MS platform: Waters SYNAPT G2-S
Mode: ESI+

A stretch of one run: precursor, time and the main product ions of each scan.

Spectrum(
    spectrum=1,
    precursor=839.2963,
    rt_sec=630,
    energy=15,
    ms2=[(89.059,420),(184.074,449),(600.115,429),(788.958,469),(804.243,432),(811.510,574),(818.524,415),(837.241,439),(837.522,607),(839.298,999)]
)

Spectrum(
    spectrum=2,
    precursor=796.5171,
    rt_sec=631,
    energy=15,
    ms2=[(89.059,131),(133.086,106),(184.073,999),(737.443,666),(738.450,123),(782.751,104),(782.875,155),(785.478,122),(785.671,118),(796.525,947)]
)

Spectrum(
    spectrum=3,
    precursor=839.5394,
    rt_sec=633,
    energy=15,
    ms2=[(89.060,304),(184.073,481),(603.335,353),(633.141,413),(633.620,356),(804.039,326),(815.756,529),(822.261,291),(829.658,296),(839.545,999)]
)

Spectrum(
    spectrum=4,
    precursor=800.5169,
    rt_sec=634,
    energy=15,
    ms2=[(184.072,889),(514.321,334),(622.038,278),(714.433,320),(735.290,292),(739.137,300),(753.305,469),(780.549,342),(785.878,351),(800.506,999)]
)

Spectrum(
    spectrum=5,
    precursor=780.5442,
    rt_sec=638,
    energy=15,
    ms2=[(184.074,269),(597.475,227),(597.487,325),(598.484,165),(702.758,104),(721.470,350),(721.488,111),(722.482,145),(764.880,103),(780.546,999)]
)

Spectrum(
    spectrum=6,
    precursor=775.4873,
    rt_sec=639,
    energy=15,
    ms2=[(133.085,205),(184.072,231),(468.300,180),(497.313,170),(679.922,176),(744.139,183),(763.143,182),(765.084,238),(773.640,184),(775.489,999)]
)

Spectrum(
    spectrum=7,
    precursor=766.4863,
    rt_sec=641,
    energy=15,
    ms2=[(89.060,805),(184.071,746),(184.077,999),(490.299,534),(534.570,440),(653.739,412),(723.456,433),(752.954,547),(753.061,419),(766.481,506)]
)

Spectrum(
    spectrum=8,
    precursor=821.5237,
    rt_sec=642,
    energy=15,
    ms2=[(184.074,377),(460.278,206),(493.280,187),(655.648,163),(763.470,513),(807.271,270),(807.524,197),(809.333,154),(821.515,999),(821.536,182)]
)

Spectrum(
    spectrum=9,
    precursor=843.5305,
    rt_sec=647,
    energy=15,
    ms2=[(443.515,53),(685.943,58),(749.076,53),(773.819,54),(777.502,69),(817.117,61),(826.261,71),(829.245,55),(831.716,69),(843.532,999)]
)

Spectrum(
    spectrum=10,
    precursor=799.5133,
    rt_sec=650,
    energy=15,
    ms2=[(184.068,181),(184.074,999),(421.507,216),(556.331,185),(601.054,235),(734.775,198),(745.133,203),(750.483,218),(785.496,309),(797.500,240)]
)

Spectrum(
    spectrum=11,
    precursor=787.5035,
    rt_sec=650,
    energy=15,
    ms2=[(86.095,100),(184.074,999),(185.075,240),(500.296,102),(658.164,89),(694.204,112),(770.503,93),(776.099,153),(777.823,126),(787.504,231)]
)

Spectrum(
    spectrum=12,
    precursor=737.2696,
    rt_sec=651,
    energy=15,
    ms2=[(89.060,351),(550.992,380),(585.857,421),(590.219,384),(608.037,332),(665.936,358),(693.771,406),(719.118,347),(734.190,324),(735.660,999)]
)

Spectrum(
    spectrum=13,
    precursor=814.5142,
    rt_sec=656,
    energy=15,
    ms2=[(184.074,843),(344.199,160),(490.965,156),(614.144,180),(779.105,205),(785.282,156),(799.489,169),(800.247,247),(812.521,139),(814.521,999)]
)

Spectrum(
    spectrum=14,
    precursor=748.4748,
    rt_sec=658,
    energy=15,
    ms2=[(367.227,238),(475.806,247),(522.993,277),(570.863,252),(647.144,279),(723.449,492),(724.450,233),(730.593,245),(738.637,380),(748.478,999)]
)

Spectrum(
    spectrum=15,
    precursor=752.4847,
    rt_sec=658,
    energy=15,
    ms2=[(103.074,365),(373.220,379),(415.259,376),(526.340,417),(711.176,349),(738.460,457),(740.954,333),(743.469,462),(749.506,443),(752.481,999)]
)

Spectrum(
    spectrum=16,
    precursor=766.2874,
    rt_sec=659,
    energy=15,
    ms2=[(184.074,999),(455.057,433),(664.588,338),(694.436,322),(717.289,427),(730.464,381),(731.444,337),(738.802,396),(749.871,347),(764.658,503)]
)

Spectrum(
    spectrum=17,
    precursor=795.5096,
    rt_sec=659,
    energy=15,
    ms2=[(184.075,999),(487.459,294),(737.450,716),(738.353,328),(770.476,370),(774.236,319),(777.995,344),(778.258,320),(793.986,361),(795.518,423)]
)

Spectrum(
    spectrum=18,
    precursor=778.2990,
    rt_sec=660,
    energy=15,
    ms2=[(233.813,343),(597.479,999),(721.484,832),(722.475,583),(723.320,323),(767.643,429),(771.283,333),(772.974,336),(776.685,336),(778.289,381)]
)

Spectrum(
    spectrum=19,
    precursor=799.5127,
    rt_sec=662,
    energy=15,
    ms2=[(89.060,87),(184.072,325),(504.791,105),(573.021,103),(610.277,86),(768.482,102),(774.074,80),(785.088,104),(785.695,87),(799.512,999)]
)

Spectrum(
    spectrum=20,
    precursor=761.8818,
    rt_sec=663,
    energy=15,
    ms2=[(184.072,780),(504.309,289),(558.864,232),(597.571,400),(655.145,211),(666.399,223),(692.912,235),(733.453,206),(750.672,311),(761.881,999)]
)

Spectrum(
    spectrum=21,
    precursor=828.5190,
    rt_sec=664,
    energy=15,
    ms2=[(469.078,330),(622.394,334),(718.191,518),(732.060,389),(764.853,323),(802.890,449),(806.823,455),(814.511,488),(817.120,546),(828.520,999)]
)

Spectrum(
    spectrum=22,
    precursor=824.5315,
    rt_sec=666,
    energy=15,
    ms2=[(133.086,608),(629.368,573),(714.033,462),(741.352,674),(787.099,612),(799.122,666),(808.823,523),(811.899,720),(814.515,999),(824.528,941)]
)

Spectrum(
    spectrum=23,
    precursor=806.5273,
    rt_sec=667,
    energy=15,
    ms2=[(184.073,507),(623.492,753),(623.505,884),(624.499,436),(625.519,464),(684.177,448),(747.485,999),(779.487,403),(788.756,798),(794.289,831)]
)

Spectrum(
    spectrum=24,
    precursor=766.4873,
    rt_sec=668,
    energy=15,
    ms2=[(184.073,999),(465.951,215),(739.458,218),(745.459,210),(752.677,207),(753.061,378),(753.220,265),(753.846,210),(755.461,249),(766.478,434)]
)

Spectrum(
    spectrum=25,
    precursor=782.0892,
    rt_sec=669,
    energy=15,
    ms2=[(125.000,75),(184.073,999),(548.930,82),(552.337,78),(598.480,112),(721.479,76),(753.460,80),(765.488,82),(780.312,81),(782.095,621)]
)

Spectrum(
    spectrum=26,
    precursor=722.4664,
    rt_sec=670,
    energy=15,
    ms2=[(133.089,510),(504.813,477),(548.973,435),(658.927,698),(661.413,439),(699.771,568),(704.948,435),(711.849,999),(714.420,589),(722.476,601)]
)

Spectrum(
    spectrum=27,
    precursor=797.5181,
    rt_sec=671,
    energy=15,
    ms2=[(184.074,546),(464.279,130),(468.285,179),(749.737,167),(772.800,129),(783.468,163),(788.326,140),(793.926,158),(793.944,144),(797.513,999)]
)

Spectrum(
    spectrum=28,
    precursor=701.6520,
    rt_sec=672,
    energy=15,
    ms2=[(184.073,999),(311.207,222),(527.086,286),(581.618,434),(611.719,236),(613.397,236),(642.658,209),(654.649,241),(670.579,299),(674.435,358)]
)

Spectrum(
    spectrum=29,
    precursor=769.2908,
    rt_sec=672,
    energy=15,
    ms2=[(89.059,277),(184.072,999),(534.337,395),(585.601,334),(592.131,301),(620.395,533),(728.143,331),(741.254,301),(767.496,542),(767.774,259)]
)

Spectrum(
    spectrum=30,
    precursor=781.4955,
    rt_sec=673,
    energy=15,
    ms2=[(89.060,173),(146.982,123),(184.073,999),(553.941,122),(721.464,167),(733.468,203),(759.868,120),(771.145,122),(773.811,121),(781.500,326)]
)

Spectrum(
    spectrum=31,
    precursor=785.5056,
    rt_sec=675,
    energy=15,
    ms2=[(86.097,98),(184.073,999),(439.946,70),(489.297,75),(760.146,80),(761.898,80),(767.472,88),(773.322,77),(773.493,81),(785.499,365)]
)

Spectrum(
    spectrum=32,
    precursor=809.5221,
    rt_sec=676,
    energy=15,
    ms2=[(184.072,999),(541.489,256),(592.558,272),(715.455,241),(761.078,256),(777.457,236),(782.134,341),(799.008,283),(799.346,310),(809.516,257)]
)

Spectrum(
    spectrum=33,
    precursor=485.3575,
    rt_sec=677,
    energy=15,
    ms2=[(61.940,403),(165.092,999),(414.220,403)]
)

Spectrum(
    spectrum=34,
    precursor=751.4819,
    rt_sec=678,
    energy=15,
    ms2=[(93.922,625),(533.327,606),(567.331,539),(675.100,572),(682.429,581),(695.441,535),(702.428,999),(719.271,563),(731.456,889),(739.633,542)]
)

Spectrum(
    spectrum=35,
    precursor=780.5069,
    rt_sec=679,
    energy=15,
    ms2=[(184.076,460),(382.239,506),(493.298,415),(535.838,402),(597.477,629),(597.489,999),(699.420,470),(755.681,580),(766.992,415),(780.508,988)]
)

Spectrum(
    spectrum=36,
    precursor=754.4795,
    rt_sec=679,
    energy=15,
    ms2=[(430.772,811),(580.363,530),(640.748,635),(736.050,565),(736.774,530),(740.670,635),(743.129,999),(744.452,495),(752.418,881),(752.741,622)]
)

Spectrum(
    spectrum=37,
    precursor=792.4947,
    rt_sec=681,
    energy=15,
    ms2=[(184.071,110),(694.772,112),(760.292,109),(764.274,187),(764.886,138),(780.498,168),(781.489,282),(790.493,114),(792.491,561),(792.505,999)]
)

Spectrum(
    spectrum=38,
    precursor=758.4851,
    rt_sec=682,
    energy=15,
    ms2=[(56.914,58),(184.072,999),(729.115,104),(743.442,84),(744.081,81),(746.464,63),(748.283,60),(748.776,93),(750.049,58),(758.474,240)]
)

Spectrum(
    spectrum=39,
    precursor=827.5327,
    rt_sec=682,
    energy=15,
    ms2=[(463.782,299),(574.093,310),(757.479,355),(793.694,666),(811.492,496),(814.310,463),(815.113,322),(817.721,304),(827.521,999),(827.543,303)]
)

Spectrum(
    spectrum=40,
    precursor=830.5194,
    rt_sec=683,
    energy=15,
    ms2=[(89.060,877),(597.343,791),(693.126,812),(702.242,763),(760.459,706),(816.072,962),(820.707,905),(821.522,777),(828.905,919),(830.511,999)]
)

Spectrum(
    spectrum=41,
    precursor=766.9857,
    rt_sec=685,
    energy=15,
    ms2=[(497.301,107),(585.481,125),(656.740,111),(715.203,125),(735.965,144),(744.460,108),(750.444,110),(752.470,105),(752.907,105),(766.994,999)]
)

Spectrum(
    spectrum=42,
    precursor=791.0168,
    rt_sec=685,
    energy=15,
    ms2=[(524.563,382),(544.577,396),(583.582,523),(761.285,505),(767.951,378),(776.277,999),(776.486,378),(778.965,472),(779.497,484),(782.488,432)]
)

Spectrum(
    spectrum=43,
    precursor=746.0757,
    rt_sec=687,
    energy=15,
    ms2=[(184.073,999),(472.286,599),(529.819,705),(570.319,603),(703.429,515),(726.635,738),(728.776,617),(736.934,538),(737.473,752),(746.082,520)]
)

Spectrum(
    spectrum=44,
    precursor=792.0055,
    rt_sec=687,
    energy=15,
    ms2=[(184.075,182),(200.143,165),(724.687,172),(731.743,186),(747.980,178),(780.356,204),(781.487,226),(790.485,312),(790.503,209),(792.004,999)]
)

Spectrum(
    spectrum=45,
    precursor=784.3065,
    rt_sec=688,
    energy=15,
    ms2=[(124.998,148),(184.073,999),(578.356,102),(664.418,154),(749.490,142),(766.741,110),(768.470,126),(773.290,197),(782.489,193),(784.300,146)]
)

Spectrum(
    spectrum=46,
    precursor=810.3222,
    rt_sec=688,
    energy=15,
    ms2=[(184.073,999),(579.374,159),(598.249,215),(600.714,145),(691.424,169),(732.685,151),(772.902,191),(784.896,225),(796.750,223),(808.695,233)]
)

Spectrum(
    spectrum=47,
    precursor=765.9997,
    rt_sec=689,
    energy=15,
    ms2=[(445.777,637),(518.628,683),(609.876,999),(674.017,666),(676.810,614),(709.135,694),(710.467,580),(748.244,740),(755.482,562),(758.471,585)]
)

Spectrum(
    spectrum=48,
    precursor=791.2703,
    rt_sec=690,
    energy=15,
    ms2=[(510.323,635),(749.904,743),(755.471,763),(756.979,999),(760.505,733),(770.733,600),(772.303,625),(773.267,699),(776.078,773),(776.875,788)]
)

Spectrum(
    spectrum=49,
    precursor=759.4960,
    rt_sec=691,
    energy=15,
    ms2=[(86.097,202),(184.074,999),(484.888,179),(489.052,117),(654.565,143),(686.432,122),(746.473,131),(747.461,153),(748.626,165),(759.493,362)]
)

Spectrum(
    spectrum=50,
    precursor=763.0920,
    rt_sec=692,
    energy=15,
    ms2=[(207.147,643),(599.113,500),(651.726,611),(686.937,769),(735.034,500),(743.784,543),(744.466,999),(745.485,641),(746.858,680),(756.093,627)]
)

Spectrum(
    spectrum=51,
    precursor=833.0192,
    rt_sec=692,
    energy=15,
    ms2=[(184.073,733),(737.462,158),(780.326,184),(803.499,141),(805.329,151),(821.937,164),(824.099,160),(827.398,178),(831.518,208),(833.024,999)]
)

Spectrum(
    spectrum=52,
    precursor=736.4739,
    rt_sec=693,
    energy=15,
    ms2=[(398.707,597),(490.797,688),(637.570,804),(662.017,999),(674.109,609),(705.438,731),(706.048,597),(712.250,664),(715.654,603),(726.939,786)]
)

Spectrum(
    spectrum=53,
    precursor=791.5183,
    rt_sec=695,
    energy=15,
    ms2=[(184.071,999),(537.353,674),(723.387,482),(754.171,590),(769.980,556),(770.581,605),(776.910,512),(779.825,580),(781.046,467),(782.824,453)]
)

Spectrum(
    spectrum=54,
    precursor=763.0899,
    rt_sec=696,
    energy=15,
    ms2=[(208.941,634),(233.139,725),(519.109,739),(536.691,746),(596.163,873),(650.418,999),(721.460,634),(735.609,746),(753.010,711),(761.480,785)]
)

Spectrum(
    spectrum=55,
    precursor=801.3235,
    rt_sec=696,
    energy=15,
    ms2=[(184.073,999),(406.913,322),(566.681,311),(599.624,311),(601.880,334),(732.463,326),(766.897,341),(767.688,371),(793.076,326),(799.680,500)]
)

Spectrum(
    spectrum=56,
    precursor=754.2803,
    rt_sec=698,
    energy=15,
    ms2=[(89.059,647),(280.759,572),(518.580,591),(644.892,773),(673.440,641),(685.439,561),(709.930,605),(730.954,999),(748.459,572),(752.684,546)]
)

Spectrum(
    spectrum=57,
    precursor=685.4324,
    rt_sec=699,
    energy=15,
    ms2=[(481.298,9),(534.525,7),(548.130,10),(590.301,7),(618.576,11),(659.012,12),(664.006,13),(667.849,9),(677.861,8),(685.431,999)]
)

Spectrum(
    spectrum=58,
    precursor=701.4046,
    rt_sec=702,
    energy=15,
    ms2=[(184.071,23),(184.076,25),(439.203,17),(495.266,20),(551.332,22),(607.375,21),(636.145,18),(663.444,24),(688.031,26),(701.405,999)]
)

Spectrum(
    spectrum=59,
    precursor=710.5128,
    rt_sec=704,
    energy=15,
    ms2=[(384.143,202),(440.204,379),(495.262,457),(496.268,956),(551.324,213),(552.329,639),(608.392,722),(609.396,265),(664.453,999),(665.455,406)]
)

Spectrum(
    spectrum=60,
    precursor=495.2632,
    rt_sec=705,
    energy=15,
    ms2=[(215.024,37),(251.044,39),(327.076,999),(328.081,210),(383.139,434),(384.144,76),(439.200,598),(440.205,208),(495.264,419)]
)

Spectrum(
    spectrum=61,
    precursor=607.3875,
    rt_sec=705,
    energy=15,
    ms2=[(327.077,538),(328.080,160),(383.139,538),(384.141,125),(439.201,610),(440.205,234),(495.264,999),(496.269,370),(551.327,423),(607.388,150)]
)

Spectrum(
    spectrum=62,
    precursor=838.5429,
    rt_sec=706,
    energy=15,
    ms2=[(184.072,999),(453.276,196),(537.532,203),(540.571,270),(545.229,259),(582.208,470),(701.404,235),(717.190,210),(798.483,265),(832.395,203)]
)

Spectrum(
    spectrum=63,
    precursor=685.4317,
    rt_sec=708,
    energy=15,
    ms2=[(372.882,6),(417.260,6),(431.397,7),(468.310,6),(485.087,8),(507.988,8),(602.554,8),(665.574,10),(678.059,7),(685.432,999)]
)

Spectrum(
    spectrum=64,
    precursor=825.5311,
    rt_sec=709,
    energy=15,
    ms2=[(605.373,162),(614.208,203),(623.368,146),(764.301,139),(767.257,183),(788.086,139),(811.511,199),(811.743,168),(814.516,159),(825.530,999)]
)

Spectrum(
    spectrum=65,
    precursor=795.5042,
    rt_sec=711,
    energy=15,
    ms2=[(184.076,240),(552.681,243),(735.488,247),(748.782,275),(755.469,275),(778.872,256),(784.634,256),(793.749,439),(793.998,269),(795.509,999)]
)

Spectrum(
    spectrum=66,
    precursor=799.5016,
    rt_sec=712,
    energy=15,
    ms2=[(103.076,120),(184.074,270),(387.231,108),(626.174,175),(681.890,112),(765.313,120),(781.991,142),(787.508,164),(788.099,124),(799.501,999)]
)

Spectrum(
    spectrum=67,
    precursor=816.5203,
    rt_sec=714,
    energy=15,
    ms2=[(89.061,506),(227.200,999),(344.197,335),(764.459,511),(802.686,426),(804.919,364),(805.176,326),(806.048,338),(816.519,958),(816.531,627)]
)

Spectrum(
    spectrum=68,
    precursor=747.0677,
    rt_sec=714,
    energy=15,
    ms2=[(184.074,999),(185.077,339),(457.547,286),(492.134,327),(592.133,555),(677.235,444),(712.117,286),(734.790,289),(736.287,476),(747.072,777)]
)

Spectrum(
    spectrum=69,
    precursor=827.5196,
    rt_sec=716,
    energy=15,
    ms2=[(184.071,999),(361.926,352),(577.377,373),(691.920,438),(759.036,420),(792.756,352),(825.659,402),(825.710,874),(825.911,686),(827.516,688)]
)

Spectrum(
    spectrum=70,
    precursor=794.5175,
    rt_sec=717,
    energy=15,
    ms2=[(184.076,234),(524.003,387),(585.999,268),(726.559,236),(741.100,268),(742.832,295),(767.818,251),(782.146,270),(782.722,268),(794.524,999)]
)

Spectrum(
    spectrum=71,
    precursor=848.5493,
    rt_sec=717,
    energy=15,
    ms2=[(766.979,136),(784.997,103),(789.479,811),(790.464,96),(790.482,135),(791.494,95),(807.032,113),(837.516,102),(848.537,999),(848.561,486)]
)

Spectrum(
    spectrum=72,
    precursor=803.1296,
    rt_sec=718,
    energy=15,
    ms2=[(184.073,999),(403.229,340),(411.083,298),(562.848,277),(656.914,277),(689.013,386),(706.925,311),(714.692,280),(750.473,314),(786.280,277)]
)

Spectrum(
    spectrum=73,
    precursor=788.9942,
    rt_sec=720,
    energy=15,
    ms2=[(184.072,647),(387.913,287),(636.048,336),(738.796,290),(755.075,325),(773.757,330),(780.488,456),(783.870,287),(787.480,340),(789.000,999)]
)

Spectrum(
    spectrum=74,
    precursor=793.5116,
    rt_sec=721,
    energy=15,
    ms2=[(184.074,668),(613.791,478),(669.414,457),(739.806,482),(764.729,521),(778.791,762),(780.270,435),(784.975,667),(793.501,999),(793.520,653)]
)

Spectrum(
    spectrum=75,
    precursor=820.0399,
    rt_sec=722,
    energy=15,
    ms2=[(184.074,750),(536.829,560),(561.035,831),(578.829,656),(710.431,524),(737.712,566),(806.501,692),(808.111,849),(808.298,999),(818.503,779)]
)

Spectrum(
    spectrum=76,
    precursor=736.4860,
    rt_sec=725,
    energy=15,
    ms2=[(374.135,639),(459.792,705),(601.718,627),(684.759,639),(686.939,741),(687.907,633),(702.179,961),(703.971,723),(723.661,999),(736.482,961)]
)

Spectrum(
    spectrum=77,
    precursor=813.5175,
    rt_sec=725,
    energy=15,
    ms2=[(184.071,999),(184.076,990),(185.077,339),(418.256,892),(606.385,294),(727.909,343),(795.928,343),(805.621,349),(808.655,346),(813.524,807)]
)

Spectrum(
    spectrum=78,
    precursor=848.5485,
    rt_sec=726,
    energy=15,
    ms2=[(407.382,100),(577.370,100),(782.560,118),(789.477,662),(790.487,290),(833.927,127),(837.914,97),(838.038,111),(847.040,119),(848.553,999)]
)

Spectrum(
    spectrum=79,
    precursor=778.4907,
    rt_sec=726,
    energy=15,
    ms2=[(184.073,332),(200.142,220),(534.829,249),(694.038,281),(761.971,360),(763.592,270),(764.483,320),(768.070,323),(769.621,344),(778.487,999)]
)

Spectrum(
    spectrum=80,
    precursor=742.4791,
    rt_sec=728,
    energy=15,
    ms2=[(184.073,999),(438.758,422),(475.289,584),(542.106,426),(669.335,539),(693.815,443),(714.910,452),(725.782,591),(730.955,387),(731.280,447)]
)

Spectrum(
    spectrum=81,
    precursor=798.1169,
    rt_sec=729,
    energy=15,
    ms2=[(184.075,999),(271.151,338),(563.995,725),(649.425,335),(739.462,801),(739.479,491),(740.470,307),(740.483,349),(782.096,433),(785.508,335)]
)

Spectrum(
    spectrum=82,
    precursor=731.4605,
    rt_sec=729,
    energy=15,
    ms2=[(503.959,376),(513.987,454),(568.356,396),(591.384,419),(605.388,405),(675.672,367),(689.255,471),(721.457,433),(724.370,442),(731.456,999)]
)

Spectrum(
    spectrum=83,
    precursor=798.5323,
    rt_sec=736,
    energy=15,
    ms2=[(184.073,429),(684.440,115),(739.455,190),(739.474,270),(740.470,156),(741.467,156),(762.444,150),(763.647,110),(773.534,192),(798.537,999)]
)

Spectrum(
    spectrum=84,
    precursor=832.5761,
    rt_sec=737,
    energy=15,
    ms2=[(184.074,208),(649.515,999),(650.517,299),(680.285,211),(773.504,420),(774.513,272),(775.514,130),(826.227,164),(832.570,586),(832.587,767)]
)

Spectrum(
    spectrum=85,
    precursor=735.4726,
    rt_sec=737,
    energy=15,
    ms2=[(184.072,999),(488.683,610),(508.053,604),(553.016,752),(611.943,629),(645.371,873),(651.721,790),(718.802,694),(728.174,797),(733.921,835)]
)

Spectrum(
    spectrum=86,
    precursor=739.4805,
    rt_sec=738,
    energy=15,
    ms2=[(422.248,759),(431.869,635),(504.320,778),(589.179,629),(636.895,728),(712.452,678),(720.945,684),(724.442,641),(726.666,629),(739.482,999)]
)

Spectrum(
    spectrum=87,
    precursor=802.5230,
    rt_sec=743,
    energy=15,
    ms2=[(184.070,999),(184.076,392),(345.877,358),(551.716,484),(622.286,439),(688.444,431),(728.198,329),(773.467,370),(790.090,297),(802.518,626)]
)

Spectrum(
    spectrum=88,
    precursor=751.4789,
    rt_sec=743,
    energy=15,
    ms2=[(89.060,634),(133.089,698),(230.023,630),(441.260,602),(470.957,725),(475.953,657),(587.681,999),(641.080,972),(665.081,630),(720.500,643)]
)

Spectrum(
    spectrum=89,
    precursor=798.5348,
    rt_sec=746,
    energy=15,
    ms2=[(162.955,118),(184.072,461),(369.897,95),(534.017,104),(628.890,120),(739.461,627),(739.481,109),(740.450,107),(740.469,471),(798.541,999)]
)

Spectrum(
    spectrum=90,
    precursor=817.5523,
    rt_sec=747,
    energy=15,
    ms2=[(184.073,80),(379.239,20),(408.242,20),(518.657,22),(578.276,20),(702.415,21),(782.561,25),(803.537,23),(809.517,29),(817.555,999)]
)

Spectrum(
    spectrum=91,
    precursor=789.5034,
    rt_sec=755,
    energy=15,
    ms2=[(86.096,66),(184.074,999),(185.071,56),(185.076,66),(693.421,52),(699.421,68),(773.673,53),(777.143,64),(785.488,51),(789.503,212)]
)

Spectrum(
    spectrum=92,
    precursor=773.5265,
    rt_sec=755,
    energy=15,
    ms2=[(184.073,178),(582.688,52),(619.896,51),(648.146,66),(663.241,69),(687.413,82),(717.420,61),(765.461,55),(773.515,280),(773.531,999)]
)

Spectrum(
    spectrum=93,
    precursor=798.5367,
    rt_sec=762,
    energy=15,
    ms2=[(184.072,137),(615.474,47),(672.176,49),(739.453,262),(739.472,253),(740.472,256),(741.469,64),(762.734,54),(780.887,58),(798.534,999)]
)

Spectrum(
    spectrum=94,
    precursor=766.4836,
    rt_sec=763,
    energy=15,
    ms2=[(184.073,699),(490.545,504),(536.822,750),(546.957,601),(548.655,569),(643.387,504),(645.481,999),(693.431,615),(752.726,537),(766.487,546)]
)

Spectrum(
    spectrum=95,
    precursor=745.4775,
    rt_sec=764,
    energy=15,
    ms2=[(184.074,719),(431.759,325),(482.794,253),(638.400,246),(675.775,250),(689.415,243),(723.462,342),(728.423,257),(738.104,287),(745.479,999)]
)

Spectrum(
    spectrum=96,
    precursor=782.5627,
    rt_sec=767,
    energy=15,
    ms2=[(86.097,101),(124.999,66),(184.073,966),(185.077,80),(577.510,140),(599.497,277),(600.502,128),(723.490,300),(724.489,152),(782.562,999)]
)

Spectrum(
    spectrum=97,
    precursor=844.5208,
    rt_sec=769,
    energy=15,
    ms2=[(422.279,43),(623.499,55),(661.445,50),(663.465,28),(785.446,552),(786.449,215),(787.452,91),(814.512,34),(830.740,34),(844.520,999)]
)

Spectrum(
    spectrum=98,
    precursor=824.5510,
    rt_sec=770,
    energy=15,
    ms2=[(162.956,70),(184.074,69),(645.485,96),(759.083,84),(765.478,479),(766.486,217),(768.486,79),(769.475,116),(793.815,98),(824.546,999)]
)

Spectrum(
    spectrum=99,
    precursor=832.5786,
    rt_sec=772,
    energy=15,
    ms2=[(86.097,95),(125.001,50),(184.073,999),(185.077,68),(649.512,43),(650.519,55),(674.808,37),(832.578,526)]
)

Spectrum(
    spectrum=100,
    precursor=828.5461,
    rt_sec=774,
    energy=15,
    ms2=[(146.981,60),(623.497,101),(624.508,38),(645.482,783),(646.486,383),(647.495,51),(769.474,435),(770.475,226),(771.473,48),(828.544,999)]
)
